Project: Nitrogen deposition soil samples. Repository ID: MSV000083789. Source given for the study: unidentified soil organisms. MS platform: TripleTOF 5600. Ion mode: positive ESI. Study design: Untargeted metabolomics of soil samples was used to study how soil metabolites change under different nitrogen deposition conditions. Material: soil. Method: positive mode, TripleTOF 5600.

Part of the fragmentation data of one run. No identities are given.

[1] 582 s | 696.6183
mz,intensity
86.0978,32
181.0919,8
231.1681,32
245.1868,49
358.2664,24
407.3473,10
413.2897,10
435.3629,33
449.3763,27
453.3657,42
481.3913,10
545.4090,11
562.4605,28
566.4500,39
580.4667,15
619.4677,12
633.5206,24
678.5636,16
678.6537,12
679.5065,8
679.5277,53
679.5580,100

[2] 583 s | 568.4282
mz,intensity
67.0579,8
93.0702,9
95.0840,3
195.0386,5
279.2289,16
296.2633,11
533.4437,30
533.4700,67
533.4913,15
550.4510,23
550.4758,15
550.4908,23
550.5173,23
551.4456,8
568.4217,100

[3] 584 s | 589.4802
mz,intensity
71.0841,3
109.0959,2
157.0995,5
296.2535,6
311.2689,17
571.4500,18
572.4533,9
573.2927,18
589.4795,100

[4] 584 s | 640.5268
mz,intensity
67.0605,9
89.0589,12
93.0716,7
121.0999,7
145.0995,11
151.1154,11
177.1186,12
183.1094,9
313.2754,70
383.2216,7
485.4050,20
507.4088,51
547.4378,11
569.5422,16
587.4022,11
587.4689,33
605.4719,100
605.5499,11
622.5421,11
623.5187,37
623.5363,11
640.5304,48

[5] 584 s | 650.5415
mz,intensity
81.0730,11
173.1336,8
177.0555,13
178.0597,8
241.1933,5
313.3256,70
338.3416,55
367.2770,6
456.4296,20
474.4377,41
597.4630,8
614.4944,31
615.4816,70
632.4880,16
650.5355,100

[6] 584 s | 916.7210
mz,intensity
157.1022,1
217.1217,1
535.4844,2
723.5836,3
724.5443,2
724.6011,100
724.6559,10
737.6213,3
787.6750,3
799.6213,3
863.6640,3

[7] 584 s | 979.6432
mz,intensity
395.1842,3
421.2514,5
561.4526,5
563.3669,8
733.5320,3
908.6476,8
916.6632,5
944.6229,10
961.6708,10
961.6995,8
979.6503,100

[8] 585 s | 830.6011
mz,intensity
385.3130,7
386.3446,9
387.3683,4
437.4073,5
441.3121,3
445.4312,3
455.4322,12
473.4339,83
491.4357,10
491.4462,15
493.3413,21
493.3581,5
631.4837,12
631.5173,13
649.5012,100
667.5192,13
704.5999,5
704.6358,50
704.6769,3
745.5330,4
777.6303,9
830.6064,19

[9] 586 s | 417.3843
mz,intensity
80.0510,100
94.0664,2
121.0660,1
201.1126,2
332.2906,3
333.2929,10
375.3376,3
375.3528,3
399.3607,4

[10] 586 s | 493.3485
mz,intensity
107.0515,5
108.0607,2
119.0495,2
127.1065,6
133.0650,8
134.0690,6
143.0867,2
145.0638,3
159.0810,5
163.0722,6
164.0796,7
207.0904,4
296.1346,3
325.1396,3
326.1439,5
327.2578,23
349.2282,13
349.2433,4
420.2452,4
452.3515,5
458.2057,3
493.3455,100

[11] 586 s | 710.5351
mz,intensity
97.1002,6
107.0508,6
133.0636,35
147.0799,20
163.0772,19
181.0866,15
207.0998,8
303.2950,17
313.1425,7
321.3139,24
331.1499,21
338.3383,100
373.1938,17
373.2126,5
429.3788,6
647.6388,17
656.5566,7
657.5668,7
674.6523,11
692.5724,24
692.6104,18
693.5485,14

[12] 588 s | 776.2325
mz,intensity
73.0487,6
147.0682,4
149.0463,4
207.0336,5
221.0853,4
223.0634,16
265.0153,4
267.0004,22
281.0507,43
297.0822,17
341.0199,40
355.0713,100
371.1018,95
389.1098,7
415.0368,9
429.0895,51
445.1175,43
503.1051,29
519.1355,12
741.1789,7
741.2117,8
776.2386,47

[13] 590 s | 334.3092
mz,intensity
67.0578,1
73.0303,1
80.0482,7
81.0753,3
87.0410,1
100.1123,12
133.0659,2
278.0986,6
334.3044,100

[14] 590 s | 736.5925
mz,intensity
86.0984,16
199.1782,5
227.1749,12
245.1889,37
358.2702,12
421.3845,11
447.3963,21
465.3122,6
475.3856,46
493.3948,9
561.4549,12
578.4746,5
580.4943,5
606.4691,5
606.4941,12
683.4625,5
683.5160,9
683.6149,5
701.5170,11
701.5560,6
719.5643,100
736.6008,53

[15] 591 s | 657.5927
mz,intensity
105.0719,6
122.0956,7
309.2397,11
355.2017,7
355.3006,12
358.2986,14
358.3151,47
375.3304,9
375.3387,12
384.3225,32
384.3468,5
401.3498,29
544.4434,6
598.4790,7
603.5032,7
621.5590,20
622.5014,9
639.4628,9
639.5136,16
639.5829,100
640.5670,5
657.5983,23

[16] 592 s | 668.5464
mz,intensity
109.1059,4
135.1169,4
149.1359,5
159.1132,5
229.1447,7
265.2534,5
269.1738,6
293.2098,4
338.3404,7
339.2844,39
339.3105,8
351.2580,17
493.3795,31
493.4018,12
508.3786,8
533.3867,10
533.4163,100
615.4882,40
633.5080,40
633.5362,4
650.4642,10
650.5775,12

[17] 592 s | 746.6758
mz,intensity
131.0841,2
355.2983,2
355.3081,3
384.3257,35
385.3217,2
401.3543,29
412.3606,4
665.5959,100
666.6026,3
666.6298,4
683.5782,4
683.6100,16
683.6394,2
693.6058,3
693.6283,4
693.6534,2
701.5951,3
701.6226,34
702.6274,2
726.5990,4
729.6605,4
746.6758,5

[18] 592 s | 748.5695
mz,intensity
384.3175,21
384.3343,5
385.3307,17
386.3443,17
401.3431,6
401.3655,11
402.3618,13
435.4026,7
550.4796,8
568.4803,17
568.5092,14
586.4958,8
665.5908,12
666.6049,15
667.5989,100
685.5080,6
685.5991,15
695.6428,11
695.6577,9
703.6297,53
731.5124,13
748.5689,42

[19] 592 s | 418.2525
mz,intensity
46.0674,29
46.0728,13
55.0573,19
80.0509,34
83.0512,19
101.0598,13
106.0819,9
111.0437,54
119.0503,5
129.0538,94
135.0792,10
183.1005,55
201.1119,100
209.1138,19
329.1497,54
401.2110,98

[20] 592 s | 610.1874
mz,intensity
73.0476,11
147.0664,14
221.0827,28
237.2189,16
267.0014,15
281.0515,42
295.2592,18
297.2539,9
311.2592,21
323.2598,24
326.9683,7
341.2738,29
355.0706,100
400.9743,13
413.3891,19
423.3758,8
424.3622,11
575.4464,43
575.4813,28
592.5262,18
593.4602,66
610.1945,34

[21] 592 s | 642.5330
mz,intensity
81.0759,5
93.0713,5
131.0840,6
277.2160,13
312.3282,10
313.2740,29
339.2919,9
351.2450,8
351.2625,5
353.2617,6
360.3282,6
369.2764,5
467.3542,6
467.3724,23
507.3988,100
589.4917,17
589.5251,5
607.4874,19
607.5197,6
607.5695,5
610.3356,11
624.5206,11

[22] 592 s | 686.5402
mz,intensity
105.0697,6
215.1794,3
355.3037,3
358.3161,3
384.3195,11
384.3472,3
385.3250,20
385.3467,8
386.3387,53
387.3462,47
401.3529,20
402.3557,12
403.3700,23
404.3747,13
574.5118,3
650.5750,5
651.5541,7
668.4834,9
668.5609,4
668.5854,32
668.6189,100
669.6183,25

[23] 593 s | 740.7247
mz,intensity
100.1140,5
161.1290,2
364.3530,6
381.3829,23
429.3665,10
453.3211,4
542.4577,1
551.5072,5
645.6221,100
645.6665,10
663.6151,5
663.6389,19
681.5768,3
681.6152,5
681.6444,45
681.6700,14
681.6932,5
687.5710,3
705.5524,18
705.5909,3
723.6002,9

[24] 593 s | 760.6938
mz,intensity
122.0952,1
131.0849,2
145.0981,1
184.0822,1
201.1578,1
355.3006,5
364.3557,2
381.3956,6
384.3284,37
401.3475,29
645.6099,5
665.5938,100
666.6259,1
683.6122,28
683.6600,2
701.6166,55
701.6733,3
702.6320,2
740.5706,3
740.6056,3
760.7026,6

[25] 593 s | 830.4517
mz,intensity
105.0711,19
163.1144,5
178.9970,11
384.3188,34
384.3413,11
387.1824,5
401.3502,15
401.3667,19
413.2111,18
413.2247,29
415.3586,6
416.3811,6
427.2213,6
427.2482,81
573.3046,100
573.3405,6
665.5942,14
693.3501,76
795.5594,23
795.6454,19
812.6699,12
830.4575,12

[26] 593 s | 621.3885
mz,intensity
71.0832,1
91.0522,4
109.1050,1
119.0500,18
123.1144,1
139.0444,3
161.1353,2
340.3401,1
486.3179,16
586.4515,8
603.5554,2
621.3872,100

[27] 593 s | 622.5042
mz,intensity
97.1051,4
109.0976,6
119.0486,16
120.0556,6
127.1193,6
135.1200,13
179.1435,5
211.1192,11
277.1985,9
277.2263,17
282.2823,9
311.2556,10
341.3688,7
381.3557,11
399.3696,15
487.3182,16
569.4839,9
587.4161,40
587.4536,84
587.4755,66
604.5361,22
622.5104,100

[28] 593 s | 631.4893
mz,intensity
81.0728,2
85.1003,1
119.0819,2
125.0978,4
133.1034,4
179.1435,6
277.2205,17
293.2097,15
337.2709,11
351.2542,3
578.4698,2
596.5068,6
613.4768,38
622.4935,4
631.4849,100

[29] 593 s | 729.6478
mz,intensity
173.1321,2
194.9999,3
303.2084,2
353.2849,4
367.3019,3
384.3202,11
384.3387,9
401.3480,21
412.3424,2
412.3610,15
429.3850,19
600.4951,3
631.4387,2
667.6316,7
676.5807,10
693.6182,100
693.6817,7
711.5913,5
711.6243,9
711.6470,2
711.6750,6
729.6448,16

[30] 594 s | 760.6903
mz,intensity
105.0704,1
355.2992,3
384.3276,29
401.3532,24
563.4531,1
601.5208,2
665.5891,100
666.5768,2
666.6172,2
679.5930,1
683.6005,22
701.6144,49
702.6072,1
723.5389,1
723.5979,91
724.6050,2
760.6985,10

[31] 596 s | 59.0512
mz,intensity
41.0420,11
42.0156,7
43.0209,100
44.0289,10
53.0043,8
59.0502,9

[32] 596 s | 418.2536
mz,intensity
46.0690,32
55.0572,16
83.0527,6
101.0598,15
111.0434,35
119.0533,3
129.0543,93
136.0766,3
183.1011,26
201.1113,100
209.1138,3
329.1546,43
401.1936,5
401.2165,64
418.2509,29

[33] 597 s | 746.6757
mz,intensity
105.0711,2
117.0719,1
131.0857,1
355.2995,3
384.3231,34
386.3466,2
401.3527,29
648.5708,1
665.5938,100
666.6216,2
669.6235,1
683.6000,17
693.6125,7
701.6091,55
702.6221,1
710.5411,1
729.6380,2
746.6763,8

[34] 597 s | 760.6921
mz,intensity
105.0715,1
117.0682,2
131.0893,2
355.2965,5
355.3107,2
367.2889,3
384.3266,41
401.3529,43
665.5995,100
666.6107,2
679.6020,2
683.5779,11
683.6090,16
701.6223,74
702.6187,3
707.5293,2
707.5567,3
725.5154,3
725.5591,4
725.6600,2
743.5740,2
760.6881,8

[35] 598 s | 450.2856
mz,intensity
60.0842,9
75.0483,4
91.0573,7
105.0697,23
107.0492,36
109.0674,7
119.0870,24
121.0652,11
133.0639,100
135.0802,12
147.0808,63
163.0811,7
165.0860,11
165.0979,7
173.0869,7
181.0840,67
215.1173,8
223.1310,24
245.1416,4
349.1704,4
373.1953,21
433.2507,15

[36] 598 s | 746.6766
mz,intensity
105.0709,1
131.0863,1
285.2168,1
355.2973,6
367.2992,3
384.3258,35
401.3511,35
665.5953,100
666.5944,4
666.6087,1
683.6056,22
693.6036,1
693.6341,2
701.6136,51
702.5757,1
702.6192,2
723.6004,45
729.6411,1
729.6689,2
746.6812,6

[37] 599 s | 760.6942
mz,intensity
105.0698,1
131.0874,2
173.1357,1
355.3022,4
367.2946,2
384.3255,37
401.3528,33
665.5996,100
683.6121,16
701.6190,43
701.7017,2

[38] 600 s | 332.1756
mz,intensity
94.0665,19
105.0667,20
106.0739,20
121.0389,21
123.0800,22
133.0636,68
134.0666,68
149.0998,48
164.0742,100
191.0924,81
248.2041,31
302.1738,68

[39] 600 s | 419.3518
mz,intensity
46.0694,2
47.0687,1
71.0869,5
80.0529,3
81.0696,1
85.1043,3
99.0431,1
101.0584,2
107.0851,2
111.0455,4
123.1160,4
125.0552,5
129.0544,6
130.0567,1
141.0553,6
149.0230,30
153.0542,75
201.1090,7
402.2180,12
419.3471,100

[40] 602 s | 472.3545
mz,intensity
55.0593,2
69.0708,6
80.0489,18
95.0863,2
100.1104,2
100.1181,7
109.1034,1
135.1177,1
143.1007,10
171.1103,3
181.1045,5
209.1325,15
211.1078,2
224.1597,9
253.1527,25
267.1740,2
268.1700,6
268.1837,22
393.2902,6
393.3183,100
431.3325,61
431.3697,2

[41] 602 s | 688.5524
mz,intensity
95.0918,10
181.1190,40
191.1713,14
301.1789,8
393.3545,19
427.3643,20
607.4737,48
625.4744,49
625.5144,55
635.4969,25
652.5748,100
670.6378,13
688.5573,64

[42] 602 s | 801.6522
mz,intensity
100.1158,5
171.1297,1
203.1156,5
268.1815,2
384.3203,9
385.3308,18
392.3802,9
393.3176,100
402.3488,19
665.6014,9
666.6027,60
684.6085,41
684.6444,12
701.6073,16
701.6345,6
702.6297,31
702.6600,22
766.5436,25
783.6252,9

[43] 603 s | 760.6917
mz,intensity
105.0688,2
355.3118,1
367.2968,3
384.3284,32
401.3510,20
665.5990,100
666.5760,2
683.6075,18
701.6152,52
760.6811,6

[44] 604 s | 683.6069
mz,intensity
100.1135,1
105.0711,2
117.0710,3
143.0880,1
187.1525,1
215.1821,2
337.2797,1
355.3065,4
364.3521,3
367.2963,4
381.3724,3
381.3958,1
382.3880,9
383.4000,7
384.3264,47
401.3517,31
620.6140,7
638.6249,4
647.6351,36
648.5260,1
665.5961,100
683.6108,21

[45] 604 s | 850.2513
mz,intensity
73.0485,4
147.0681,4
207.0361,3
221.0846,6
223.0640,12
267.0003,20
281.0508,32
297.0811,5
341.0164,34
355.0697,100
371.1019,57
415.0261,3
415.0421,3
429.0876,34
445.1205,31
503.1076,8
519.1422,7
577.1385,3
705.6011,10
705.6453,7
815.2065,19
850.2533,42

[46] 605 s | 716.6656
mz,intensity
105.0703,3
131.0854,2
358.3104,33
375.3364,17
382.3049,2
384.3242,17
401.3537,16
637.6222,1
639.5825,100
640.5853,4
657.5901,30
657.6251,2
663.5639,3
663.5961,1
679.5750,51
680.6052,6
681.5724,2
681.5885,2
698.6620,1
699.5700,4
699.6227,2
716.6594,13

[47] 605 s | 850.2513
mz,intensity
207.0314,6
221.0812,5
223.0612,13
267.0005,15
281.0515,25
297.0840,9
341.0176,27
355.0712,100
358.3242,4
371.0991,53
384.3279,4
415.0414,6
429.0900,34
445.0851,4
445.1184,31
503.1041,10
519.1365,6
577.1177,4
815.1972,6
815.2175,9
815.5778,3
850.2484,40

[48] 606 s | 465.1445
mz,intensity
73.0493,25
74.0479,7
107.0547,5
147.0676,32
148.0673,13
149.0556,19
149.0688,13
181.0829,6
207.0319,9
209.0333,6
324.9898,17
326.9854,19
327.9976,8
341.0175,11
342.0186,37
343.0211,51
344.0205,100
359.0299,6
430.3885,9
431.0870,11
432.0893,80
448.1252,50

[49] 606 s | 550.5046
mz,intensity
45.0368,5
71.0886,6
85.1054,2
89.0597,20
114.0944,1
121.1035,3
133.0824,3
155.1833,7
185.1914,2
393.3297,22
533.4825,15
550.4983,100

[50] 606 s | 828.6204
mz,intensity
83.0857,6
125.0900,15
265.1913,6
381.3697,10
381.3849,5
381.4048,10
461.3262,100
479.3334,4
645.6187,36
743.5262,14
743.5543,14
761.5217,19
828.6219,76

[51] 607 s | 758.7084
mz,intensity
74.0985,38
102.1260,100
122.0978,43
203.1783,21
209.1160,7
411.3631,10
414.3708,10
503.1266,33
619.6195,36
641.6008,25
665.5839,25
695.6357,26
695.6860,38
705.5729,26
713.6302,13
722.5779,39
722.6045,13
723.5939,26

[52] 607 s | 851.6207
mz,intensity
116.9669,8
195.0372,100
267.0037,26
281.0525,34
283.0501,14
297.0825,7
355.0671,55
356.0683,28
357.0712,18
371.1111,40
372.0973,20
373.1028,11
429.0981,35
430.0715,9
445.1309,15
446.1317,13
574.4869,7
639.5525,18
639.5846,21
657.5834,29
665.5657,18
789.6375,16

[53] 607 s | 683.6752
mz,intensity
105.0712,3
117.0699,3
131.0870,3
143.0856,1
145.1010,1
353.2863,1
355.3004,10
366.3634,1
367.3013,3
367.3175,1
381.3955,1
382.3854,3
383.3931,2
384.3251,63
401.3524,54
619.6071,1
620.6142,11
638.6262,5
647.6280,18
665.5957,100
666.5988,4
666.6244,1

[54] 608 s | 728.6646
mz,intensity
131.0848,1
145.1058,2
229.1954,1
355.2924,3
355.3085,3
367.2973,1
384.3270,37
386.3451,1
401.3539,43
402.3521,2
647.6397,5
647.6554,2
665.5977,100
665.6689,3
666.6022,6
675.5634,1
683.6132,53
710.6111,3
711.6098,2

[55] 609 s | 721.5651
mz,intensity
364.3514,5
364.3664,6
381.3898,21
385.3257,3
385.3479,3
386.3231,5
387.3369,7
402.3561,3
636.4055,7
645.5120,3
645.6346,5
667.5898,4
667.6007,4
668.5788,5
668.6012,14
668.6255,9
668.6540,3
686.6064,9
703.6080,12
704.6145,6
704.6649,13
721.5687,100

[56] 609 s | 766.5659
mz,intensity
85.1045,5
109.0254,4
141.1593,7
191.1832,4
193.1942,4
231.1745,6
311.2554,11
335.2638,10
389.4052,3
405.3492,8
425.4224,6
425.4472,9
477.3950,6
533.4429,3
551.4723,33
569.4739,100
569.5024,20
731.5338,19
731.5843,11
748.5928,15
749.5178,15
766.5627,85

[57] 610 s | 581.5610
mz,intensity
46.0715,5
81.0727,28
95.0872,30
267.1591,25
282.2732,19
325.2864,28
332.2935,28
333.2946,84
409.3514,47
536.4333,35
563.4246,18
563.4732,100
563.5242,55
563.5442,64

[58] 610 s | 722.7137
mz,intensity
100.1156,9
364.3505,3
381.3909,48
387.3369,5
397.3525,2
403.3581,2
645.6248,100
663.6325,84
663.6714,10
687.6122,5
705.4752,5
705.5547,7
705.6102,5
708.5971,25
708.6270,16
708.6570,12

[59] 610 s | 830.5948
mz,intensity
83.0824,1
109.1011,8
130.1563,2
133.1002,6
147.1195,3
184.0703,10
241.2158,100
343.2582,5
357.1956,5
381.3660,7
427.3082,93
427.3326,5
555.3420,21
613.3718,6
613.3966,9
613.4208,12
639.5541,3
723.5656,7
723.6022,66
795.6101,18
812.6101,22

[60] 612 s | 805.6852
mz,intensity
81.0697,3
83.0869,14
97.1010,4
121.0650,16
135.0785,4
139.1480,3
161.0953,3
165.1656,3
179.1794,4
191.1843,3
193.1913,3
207.2094,3
257.1927,3
263.2711,4
275.2795,4
325.2583,3
358.3112,8
384.3385,5
397.3456,100
409.3455,90
770.6229,3
805.6830,13

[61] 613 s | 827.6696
mz,intensity
195.0328,2
197.0790,2
353.1281,1
372.8719,2
397.3481,1
407.3746,3
419.3297,100
419.3755,3
431.3289,93
432.3456,3
499.0364,1
655.4771,2
773.6596,2
774.5533,12
791.5707,4
792.5347,3
792.6600,2
795.5496,4
809.6555,4
809.6929,3

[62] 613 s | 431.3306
mz,intensity
69.0727,34
83.0860,58
93.0744,53
97.1038,59
121.0652,100
135.1198,32
413.3632,37

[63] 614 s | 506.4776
mz,intensity
45.0386,20
57.0726,10
60.0834,17
80.0486,8
85.1031,20
89.0640,23
99.1171,9
133.0854,6
155.1813,6
177.0944,30
177.1132,23
177.1621,13
195.1156,7
195.1288,34
207.1026,4
335.2790,54
349.2701,14
349.2906,48
488.4379,11
489.4318,33
489.4537,16
506.4709,100
